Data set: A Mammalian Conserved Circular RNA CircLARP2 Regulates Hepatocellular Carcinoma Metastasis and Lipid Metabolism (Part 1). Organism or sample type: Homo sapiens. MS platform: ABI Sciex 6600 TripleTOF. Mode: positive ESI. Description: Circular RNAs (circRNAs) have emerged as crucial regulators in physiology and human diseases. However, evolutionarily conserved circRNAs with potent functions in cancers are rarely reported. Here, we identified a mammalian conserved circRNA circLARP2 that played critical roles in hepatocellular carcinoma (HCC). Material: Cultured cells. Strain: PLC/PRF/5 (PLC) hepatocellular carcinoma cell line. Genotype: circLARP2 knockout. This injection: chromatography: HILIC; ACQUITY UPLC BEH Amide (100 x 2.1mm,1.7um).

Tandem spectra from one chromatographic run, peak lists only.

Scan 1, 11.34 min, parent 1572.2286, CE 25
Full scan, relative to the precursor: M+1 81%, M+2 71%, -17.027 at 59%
86.0968: 40
184.0728: 999
746.6040: 40
772.6191: 81
800.6140: 49

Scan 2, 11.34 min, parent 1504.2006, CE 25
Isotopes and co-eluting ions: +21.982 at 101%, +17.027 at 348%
86.0968: 46
184.0728: 999
732.5876: 46
746.6038: 42
772.6193: 91
1504.1931: 47

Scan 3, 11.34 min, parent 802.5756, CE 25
184.0729: 999
185.0765: 231
186.0775: 85

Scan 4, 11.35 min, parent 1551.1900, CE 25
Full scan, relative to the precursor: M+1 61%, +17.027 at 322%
86.0967: 63
184.0728: 999
185.0765: 76
746.6046: 45
772.6192: 81
773.6220: 81

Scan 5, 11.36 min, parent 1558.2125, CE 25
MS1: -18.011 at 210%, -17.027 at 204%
86.0968: 44
184.0729: 999
746.6036: 44
772.6194: 52

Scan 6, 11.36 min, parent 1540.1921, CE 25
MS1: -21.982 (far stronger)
86.0968: 111
146.9815: 88
184.0730: 999
198.0886: 42
563.5392: 42
589.5543: 40
709.5132: 167
735.5286: 156
746.6045: 72
768.5862: 208
770.6019: 47
794.6022: 220
796.6180: 49
1540.2003: 42

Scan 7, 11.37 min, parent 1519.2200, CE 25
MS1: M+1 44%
184.0728: 999
185.0765: 69
746.6044: 67
747.6078: 65
772.6199: 67
773.6234: 68
1519.2194: 49

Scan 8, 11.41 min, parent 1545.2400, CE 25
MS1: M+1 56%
184.0728: 999
185.0764: 74
772.6196: 97
773.6232: 100
1545.2292: 44

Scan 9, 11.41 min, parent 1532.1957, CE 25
184.0728: 999
746.6039: 44
772.6196: 55

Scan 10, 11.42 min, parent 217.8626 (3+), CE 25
85.0285: 152
112.0476: 151
119.0850: 179
137.0960: 150
141.0903: 130
151.0749: 150
155.0703: 310
156.0733: 930
159.0652: 312
173.0805: 290
174.0838: 974
183.1012: 212
200.2005: 134
201.0759: 368
201.1121: 903
225.2813: 142
301.8309: 999
501.3907: 142

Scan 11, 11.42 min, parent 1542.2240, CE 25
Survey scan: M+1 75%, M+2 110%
184.0728: 999
746.6041: 63
772.6194: 72
796.6182: 57

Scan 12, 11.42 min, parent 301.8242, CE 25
109.1009: 267
142.1401: 239
203.1266: 401
240.2310: 299
249.1841: 341
255.2604: 225
256.2618: 265
267.1946: 842
284.2929: 999

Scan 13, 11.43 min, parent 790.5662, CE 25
184.0728: 999
185.0765: 210
186.0774: 89
385.2728: 69
605.5487: 145

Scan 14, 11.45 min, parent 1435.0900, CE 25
95.0858: 44
184.0729: 313
313.2729: 132
339.2887: 369
340.2921: 138
364.2600: 135
365.2635: 44
390.2748: 47
591.5331: 999
592.5365: 868
732.5753: 42
733.5798: 41

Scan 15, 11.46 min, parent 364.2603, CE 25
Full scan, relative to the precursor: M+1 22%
266.2836: 775
364.2601: 999

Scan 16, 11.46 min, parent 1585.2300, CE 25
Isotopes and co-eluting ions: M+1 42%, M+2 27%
184.0728: 999
185.0764: 66
772.6193: 50
773.6226: 48

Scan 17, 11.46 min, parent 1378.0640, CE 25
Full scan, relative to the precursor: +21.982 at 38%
95.0859: 55
109.1012: 40
266.2843: 54
279.2678: 100
285.2419: 81
313.2729: 999
339.2888: 846
364.2603: 598
390.2744: 67
535.5073: 99
561.5236: 117
702.5458: 43

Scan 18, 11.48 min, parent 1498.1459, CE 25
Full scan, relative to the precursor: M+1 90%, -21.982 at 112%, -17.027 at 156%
184.0728: 999
339.2888: 121
629.5486: 206
654.5519: 51
655.5624: 152
746.6096: 127
796.6372: 64

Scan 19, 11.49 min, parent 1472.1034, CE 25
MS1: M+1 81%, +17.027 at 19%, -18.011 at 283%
184.0729: 401
339.2887: 276
364.2602: 87
629.5486: 999
770.6006: 102

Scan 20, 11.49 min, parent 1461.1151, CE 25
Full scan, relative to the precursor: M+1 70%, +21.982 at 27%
81.0703: 46
95.0858: 61
109.1013: 43
184.0729: 999
185.0765: 68
265.2517: 41
313.2723: 42
339.2887: 496
340.2922: 159
364.2602: 108
390.2757: 77
591.5333: 319
592.5367: 275
617.5487: 772
618.5523: 748
758.6027: 114
759.6052: 126

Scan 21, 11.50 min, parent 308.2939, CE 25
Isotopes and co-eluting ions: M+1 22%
308.2939: 999

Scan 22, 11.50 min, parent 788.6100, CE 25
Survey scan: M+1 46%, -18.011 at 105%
184.0729: 999
788.6136: 58

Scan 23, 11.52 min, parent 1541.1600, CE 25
184.0729: 999
185.0765: 69
788.6147: 52
789.6173: 43

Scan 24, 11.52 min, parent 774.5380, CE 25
184.0728: 999
185.0764: 165
186.0774: 64

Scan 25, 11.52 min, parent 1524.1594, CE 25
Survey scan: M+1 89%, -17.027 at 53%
184.0729: 999
185.0766: 55
630.5520: 49
772.6205: 81

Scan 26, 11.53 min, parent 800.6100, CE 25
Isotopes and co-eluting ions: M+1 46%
184.0729: 999
800.6182: 58

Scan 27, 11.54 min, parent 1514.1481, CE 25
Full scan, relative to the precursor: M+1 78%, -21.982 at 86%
184.0729: 999
762.5992: 79
812.6151: 93

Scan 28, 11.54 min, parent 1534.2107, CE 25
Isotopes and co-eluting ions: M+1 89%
184.0728: 999
746.6038: 83
788.6140: 49
1534.2114: 45

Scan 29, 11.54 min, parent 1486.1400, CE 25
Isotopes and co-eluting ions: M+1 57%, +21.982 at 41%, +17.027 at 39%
184.0729: 999
339.2887: 240
361.2718: 47
390.2759: 79
591.5334: 96
592.5375: 130
593.5407: 52
617.5488: 575
641.5483: 41
642.5530: 69
734.6038: 142
758.6021: 78
784.5820: 117

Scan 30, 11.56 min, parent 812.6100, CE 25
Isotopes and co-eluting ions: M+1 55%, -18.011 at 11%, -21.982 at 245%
184.0728: 999
812.6148: 68

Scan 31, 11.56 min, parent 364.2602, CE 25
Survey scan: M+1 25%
266.2836: 873
364.2601: 999

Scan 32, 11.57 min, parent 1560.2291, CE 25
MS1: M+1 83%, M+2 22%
184.0728: 999
772.6194: 102
788.6143: 60

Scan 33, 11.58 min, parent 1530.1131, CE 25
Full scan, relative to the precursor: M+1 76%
86.0967: 40
184.0728: 999
361.2729: 60
387.2883: 95
392.2912: 62

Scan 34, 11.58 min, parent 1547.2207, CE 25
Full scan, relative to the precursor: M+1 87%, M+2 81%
184.0728: 999
185.0764: 42
788.6146: 44

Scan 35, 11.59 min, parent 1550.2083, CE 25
184.0728: 999
762.5992: 119
788.6144: 118
1550.2083: 50

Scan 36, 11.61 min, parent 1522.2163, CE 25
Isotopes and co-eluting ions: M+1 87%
184.0729: 999
734.6041: 86
788.6145: 51
1522.2090: 45

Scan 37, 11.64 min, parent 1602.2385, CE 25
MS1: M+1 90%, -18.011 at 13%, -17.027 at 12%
184.0728: 999
788.6144: 111
814.6301: 113

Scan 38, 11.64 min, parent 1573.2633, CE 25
86.0968: 43
184.0727: 999
788.6144: 59

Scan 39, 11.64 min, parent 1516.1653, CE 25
184.0728: 999
788.6143: 221

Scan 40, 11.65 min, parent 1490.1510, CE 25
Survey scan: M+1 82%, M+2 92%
184.0729: 999
788.6144: 226

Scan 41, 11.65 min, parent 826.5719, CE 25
86.0968: 59
162.9554: 80
184.0729: 999
767.4965: 70

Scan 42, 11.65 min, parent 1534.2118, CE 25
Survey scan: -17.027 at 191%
184.0729: 999
746.6039: 133
788.6144: 80
1534.2107: 44

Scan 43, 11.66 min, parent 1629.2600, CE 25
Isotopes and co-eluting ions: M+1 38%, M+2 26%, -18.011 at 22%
184.0728: 999
185.0764: 62
814.6301: 117
815.6331: 117

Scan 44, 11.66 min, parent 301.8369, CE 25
135.1178: 518
267.1944: 999
287.8451: 585

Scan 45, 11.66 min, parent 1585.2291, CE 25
86.0968: 42
184.0728: 999
185.0764: 58
788.6141: 57
789.6174: 54
796.6194: 55
797.6229: 55

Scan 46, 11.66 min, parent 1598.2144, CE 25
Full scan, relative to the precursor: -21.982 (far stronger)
86.0968: 168
146.9815: 338
184.0729: 431
198.0886: 61
605.5493: 149
627.5310: 461
751.5233: 416
810.5965: 999
1598.2089: 75

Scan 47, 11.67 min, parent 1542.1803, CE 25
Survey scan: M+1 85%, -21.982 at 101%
184.0730: 999
788.6147: 79
814.6302: 122

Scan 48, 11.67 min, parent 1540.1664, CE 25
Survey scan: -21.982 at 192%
146.9816: 48
184.0729: 999
788.6149: 239
810.5961: 56
811.5972: 46

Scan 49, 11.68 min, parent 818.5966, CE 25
86.0968: 53
184.0729: 999
185.0764: 363
186.0774: 323
187.0808: 73
633.5804: 105

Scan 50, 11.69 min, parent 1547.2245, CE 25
184.0728: 999
759.6198: 47
788.6146: 77

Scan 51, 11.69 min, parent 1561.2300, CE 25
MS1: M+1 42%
184.0728: 999
185.0765: 67
772.6196: 64
773.6233: 62

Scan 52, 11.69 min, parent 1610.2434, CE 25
86.0968: 53
184.0729: 999
788.6142: 53
796.6188: 45
814.6298: 46
822.6348: 66

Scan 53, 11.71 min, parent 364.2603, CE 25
266.2837: 814
364.2601: 999

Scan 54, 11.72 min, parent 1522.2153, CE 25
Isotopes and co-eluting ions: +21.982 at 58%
184.0729: 999
734.6041: 134
788.6147: 79
1522.2087: 46

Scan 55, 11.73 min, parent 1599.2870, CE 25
86.0968: 54
146.9815: 44
184.0728: 999
788.6149: 81
810.5969: 63
811.6003: 58

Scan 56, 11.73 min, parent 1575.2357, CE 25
184.0728: 999
185.0765: 51
788.6144: 110

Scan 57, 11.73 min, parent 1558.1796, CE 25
184.0729: 999
788.6146: 161

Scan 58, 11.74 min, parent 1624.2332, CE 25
86.0968: 343
146.9815: 647
184.0730: 999
185.0767: 61
198.0886: 113
605.5491: 145
627.5312: 448
631.5648: 119
653.5468: 492
751.5236: 389
777.5389: 371
810.5967: 915
811.5944: 42
836.6124: 881
1624.2267: 118

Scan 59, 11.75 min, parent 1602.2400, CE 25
184.0728: 999
788.6143: 114
814.6299: 116

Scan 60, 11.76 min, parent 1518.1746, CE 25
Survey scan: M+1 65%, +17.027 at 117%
184.0729: 999
185.0765: 57
788.6143: 90
789.6182: 62
